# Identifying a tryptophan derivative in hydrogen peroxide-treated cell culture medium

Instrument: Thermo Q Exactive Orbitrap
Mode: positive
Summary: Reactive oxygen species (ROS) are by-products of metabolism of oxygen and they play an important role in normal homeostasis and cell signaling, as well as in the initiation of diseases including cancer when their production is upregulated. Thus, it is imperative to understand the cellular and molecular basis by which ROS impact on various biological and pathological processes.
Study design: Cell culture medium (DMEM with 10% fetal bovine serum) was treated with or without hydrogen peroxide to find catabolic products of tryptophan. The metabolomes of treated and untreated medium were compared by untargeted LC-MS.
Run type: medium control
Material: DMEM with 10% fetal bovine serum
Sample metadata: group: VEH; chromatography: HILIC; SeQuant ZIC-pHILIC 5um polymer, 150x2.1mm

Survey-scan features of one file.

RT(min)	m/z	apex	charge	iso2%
9.85	189.034	3.2e4	-	-
9.85	270.075	3.0e4	-	-
9.85	391.027	2.9e4	-	-
9.85	101.071	2.8e4	-	-
9.85	421.103	2.7e4	-	-
9.85	170.096	2.6e4	-	-
9.87	155.154	1.0e5	-	-
9.87	167.050	8.1e4	-	-
9.87	300.644	5.7e4	-	-
9.87	406.188	5.2e4	-	-
9.87	154.043	4.1e4	-	-
9.87	268.007	3.3e4	-	-
9.87	285.018	2.9e4	-	-
9.87	145.014	2.5e4	-	-
9.89	224.113	9.9e4	-	-
9.89	194.153	3.9e4	-	-
9.89	299.109	3.1e4	-	-
9.89	166.980	2.9e4	-	-
9.89	204.097	2.8e4	-	-
9.89	309.963	2.5e4	-	-
9.89	89.035	2.5e4	-	-
9.91	285.167	1.2e5	-	-
9.91	97.040	1.0e5	-	-
9.91	164.982	3.6e4	-	-
9.94	97.992	3.4e5	-	-
9.94	122.006	7.0e4	-	-
9.94	160.108	5.7e4	-	-
9.94	406.131	4.4e4	-	-
9.98	109.081	1.1e5	-	-
9.98	107.075	7.1e4	-	-
9.98	166.015	6.9e4	-	-
9.98	209.114	5.5e4	-	-
9.98	163.071	4.3e4	-	-
10.01	141.051	1.7e5	1	10
10.01	286.114	7.7e4	-	-
10.01	264.107	2.6e4	-	-
10.03	274.089	4.7e4	-	-
10.03	396.915	2.6e4	-	-
10.03	140.959	2.6e4	-	-
10.06	80.948	1.9e5	-	-
